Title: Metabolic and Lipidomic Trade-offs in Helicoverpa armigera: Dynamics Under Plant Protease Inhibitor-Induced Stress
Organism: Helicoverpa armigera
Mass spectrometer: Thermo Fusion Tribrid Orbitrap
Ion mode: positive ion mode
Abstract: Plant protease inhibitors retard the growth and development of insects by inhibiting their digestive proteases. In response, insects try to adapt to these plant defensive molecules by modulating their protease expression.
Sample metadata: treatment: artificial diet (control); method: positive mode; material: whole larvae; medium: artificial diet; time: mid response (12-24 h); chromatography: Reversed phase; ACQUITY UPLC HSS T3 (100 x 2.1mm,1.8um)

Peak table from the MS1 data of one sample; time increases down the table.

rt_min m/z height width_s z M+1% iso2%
6.01 532.433 5.8e4 22 1 45 -
6.01 579.423 3.7e4 13 - - -
6.04 584.470 1.5e5 145 - - -
6.04 705.537 7.2e4 29 1 54 -
6.04 701.506 7.0e4 16 1 65 -
6.04 780.548 5.7e4 45 - - -
6.04 625.361 5.1e4 13 - - -
6.07 468.342 1.5e5 13 1 24 17
6.07 424.280 1.4e5 16 1 24 -
6.07 266.171 9.2e4 13 - - -
6.07 362.301 7.1e4 15 - - -
6.07 406.290 5.9e4 13 - - -
6.07 557.410 5.5e4 9 2 50 -
6.07 628.511 4.9e4 33 - - -
6.07 529.527 4.3e4 9 - - -
6.07 250.176 3.8e4 13 - - -
6.10 730.485 3.6e5 9 1 49 11
6.10 431.382 2.3e5 15 1 24 -
6.10 270.241 3.8e4 13 - - -
6.10 656.507 3.4e4 20 - - -
6.13 735.440 1.7e5 13 1 47 12
6.13 535.397 4.3e4 9 2 55 -
6.13 408.392 4.2e4 13 - - -
6.13 615.457 3.7e4 31 - - -
6.13 661.462 3.6e4 27 - - -
6.16 414.301 1.8e5 18 1 26 -
6.16 538.383 7.3e4 15 1 31 -
6.16 436.283 6.4e4 22 1 36 -
6.16 484.361 3.7e4 7 - - -
6.16 510.388 3.6e4 11 - - -
6.19 652.511 5.4e4 25 - - -
6.19 395.397 4.5e4 25 - - -
6.19 526.443 4.0e4 11 - - -
6.19 513.384 3.7e4 7 - - -
6.22 386.397 2.0e5 14 1 26 -
6.22 469.470 8.1e4 20 1 31 -
6.22 722.535 4.1e4 38 - - -
6.32 409.412 6.1e5 22 1 28 4
6.32 372.345 1.4e5 13 1 22 -
6.32 394.327 1.2e5 13 1 27 -
6.32 411.305 1.0e5 16 1 27 -
6.32 429.402 7.8e4 45 1 31 -
6.32 368.423 5.5e4 13 - - -
6.32 326.303 5.3e4 16 - - -
6.35 836.537 9.9e4 29 1 54 -
6.35 412.412 5.4e4 14 1 30 -
6.38 442.423 1.0e5 27 1 28 -
6.41 521.357 8.9e5 13 1 30 -
6.41 516.401 5.1e5 13 1 35 7
6.41 421.344 3.3e5 13 1 34 4
6.41 544.433 2.8e5 13 1 35 -
6.41 537.331 1.5e5 13 1 33 -
6.41 439.354 1.5e5 13 1 31 -
6.41 543.412 1.2e5 11 1 33 -
6.41 310.308 9.6e4 13 1 19 -
6.41 424.894 7.7e4 60 - - -
6.41 422.300 6.8e4 67 - - -
6.41 517.364 3.9e4 13 - - -
6.44 409.290 3.0e5 18 1 25 -
6.44 518.311 1.8e5 14 1 27 -
6.44 334.308 7.8e4 31 - - -
6.44 340.391 3.8e4 16 - - -
6.47 431.381 2.6e5 13 1 25 -
6.47 455.331 1.6e5 13 1 30 -
6.47 430.361 1.5e5 13 1 26 -
6.47 362.301 6.6e4 13 - - -
6.47 266.171 5.1e4 14 - - -
6.50 453.327 8.7e4 13 1 27 -
6.50 367.279 6.5e4 13 1 23 -
6.50 686.459 6.4e4 11 1 48 -
6.50 395.274 5.8e4 16 1 24 -
6.50 435.428 5.2e4 20 1 27 -
6.50 691.414 4.0e4 11 1 63 -
6.50 451.398 3.7e4 13 - - -
6.53 830.549 2.8e5 38 1 50 -
6.53 692.831 4.8e4 52 - - -
6.56 537.388 1.3e5 13 1 32 -
6.56 560.464 3.6e4 11 - - -
6.56 356.290 3.3e4 20 - - -
6.59 565.361 4.2e5 14 1 32 5
6.59 624.844 5.6e4 67 - - -
6.59 702.859 5.0e4 54 - - -
6.59 413.317 4.9e4 16 - - -
6.59 581.335 4.2e4 13 1 26 -
6.59 628.855 3.7e4 49 - - -
6.62 328.319 3.1e5 14 1 25 -
6.62 543.379 1.2e5 14 1 34 -
6.62 350.301 6.3e4 14 1 24 -
6.62 325.308 5.6e4 29 - - -
6.62 770.846 3.5e4 49 - - -
6.65 637.302 4.8e4 11 - - -
6.65 654.328 4.6e4 14 1 37 -
6.68 423.465 5.0e5 14 1 32 5
6.70 293.245 3.7e4 38 - - -
6.76 432.356 8.5e4 18 1 27 -
6.76 634.872 7.1e4 58 - - -
6.79 647.254 6.3e4 14 1 36 -
6.79 579.267 6.0e4 20 1 33 -
6.82 471.305 4.3e5 13 1 23 -
6.82 511.280 1.2e5 20 - - -
6.82 887.674 8.1e4 5 - - -
6.82 478.407 6.8e4 9 - - -
6.82 455.313 4.9e4 13 - - -
6.82 642.297 4.5e4 11 - - -
6.82 687.476 4.0e4 16 - - -
6.82 671.482 3.8e4 13 - - -
6.82 715.241 3.3e4 14 - - -
6.85 415.339 8.8e5 13 1 25 3
6.85 814.555 8.7e5 22 1 49 -
6.85 450.376 5.9e5 13 1 28 4
6.85 836.537 4.2e5 13 1 51 -
6.85 433.350 3.0e5 14 1 22 -
6.85 852.531 1.2e5 13 1 46 -
6.85 723.548 9.6e4 22 1 54 -
6.85 682.521 6.8e4 18 1 51 -
6.85 828.557 6.0e4 13 1 82 -
6.85 745.531 5.5e4 14 1 45 -
6.85 575.384 4.7e4 24 - - -
6.85 613.479 3.5e4 11 - - -
6.85 743.515 3.3e4 9 - - -
6.88 523.318 4.1e5 11 1 30 -
6.91 406.326 9.0e5 69 - - -
6.91 725.503 6.4e5 11 1 52 9
6.91 812.539 5.8e5 31 1 52 -
6.91 615.456 3.7e5 14 1 30 -
6.91 284.293 3.1e5 16 1 20 -
6.91 747.485 2.8e5 11 1 38 -
6.91 608.485 2.7e5 26 1 44 -
6.91 685.511 2.6e5 16 1 36 -
6.91 923.499 2.3e5 35 1 44 14
6.91 834.521 2.3e5 26 1 41 -
6.91 575.464 2.2e5 14 1 39 -
6.91 440.308 1.5e5 9 1 17 -
6.91 557.453 1.3e5 14 1 53 -
6.91 804.548 1.2e5 28 1 74 -
6.91 591.458 1.2e5 24 1 44 -
6.91 772.509 1.1e5 13 1 33 -
6.91 428.382 1.1e5 23 1 20 -
6.91 522.352 1.1e5 37 - - -
6.91 635.422 1.0e5 16 1 54 -
6.91 396.345 1.0e5 14 1 28 -
6.91 689.493 9.9e4 13 1 27 -
6.91 759.569 9.6e4 55 - - -
6.91 478.384 9.5e4 11 - - -
6.91 940.525 9.4e4 24 1 43 -
6.91 637.438 8.5e4 13 1 50 -
6.91 626.496 8.1e4 37 1 42 -
6.91 542.318 8.0e4 14 1 24 -
6.91 624.480 7.8e4 37 - - -
6.91 556.527 7.0e4 38 3 111 -
6.91 523.356 6.7e4 16 - - -
6.91 306.850 6.4e4 89 - - -
6.91 770.492 6.4e4 35 1 57 -
6.91 526.480 6.0e4 14 - - -
6.91 492.881 5.9e4 60 - - -
6.91 945.481 5.7e4 28 1 84 -
6.91 794.490 5.2e4 11 - - -
6.91 544.418 5.0e4 9 - - -
6.91 482.417 4.8e4 16 - - -
6.91 545.339 4.5e4 9 - - -
6.91 512.283 4.3e4 18 - - -
6.91 522.446 4.2e4 11 - - -
6.91 537.295 4.1e4 11 - - -
6.91 422.879 4.1e4 64 - - -
6.91 555.852 4.0e4 140 - - -
6.91 589.442 4.0e4 40 - - -
6.91 527.333 3.9e4 31 - - -
6.91 418.326 3.9e4 9 - - -
6.91 414.865 3.9e4 65 - - -
6.91 767.511 3.7e4 7 - - -
6.91 967.463 3.6e4 28 1 73 -
6.91 966.625 3.6e4 9 - - -
6.91 513.289 3.4e4 11 - - -
6.91 585.589 3.3e4 31 - - -
6.95 384.345 6.7e5 53 1 23 -
6.95 500.464 6.6e5 15 1 31 5
6.95 339.343 3.2e5 53 1 15 -
6.95 613.440 2.9e5 28 1 48 -
6.95 573.448 1.7e5 28 1 39 -
6.95 312.324 1.3e5 14 1 14 -
6.95 365.103 1.1e5 14 - - -
6.95 373.230 1.1e5 13 1 21 -
6.95 467.298 9.2e4 211 - - -
6.95 339.152 8.1e4 13 - - -
6.95 808.579 6.5e4 13 - - -
6.95 631.451 6.3e4 29 1 58 -
6.95 333.165 6.3e4 29 - - -
6.95 468.438 5.8e4 13 - - -
6.95 806.565 5.7e4 16 1 56 -
6.95 629.435 5.7e4 28 1 56 -
6.95 328.832 5.7e4 56 - - -
6.95 603.346 5.4e4 7 - - -
6.95 560.868 4.9e4 50 - - -
6.95 549.373 4.8e4 14 - - -
6.95 410.853 4.3e4 22 - - -
6.95 989.444 3.7e4 20 - - -
6.95 629.514 3.6e4 14 - - -
6.95 399.245 3.4e4 7 - - -
7.04 426.464 2.5e5 15 1 31 -
7.04 457.283 2.0e5 13 1 30 -
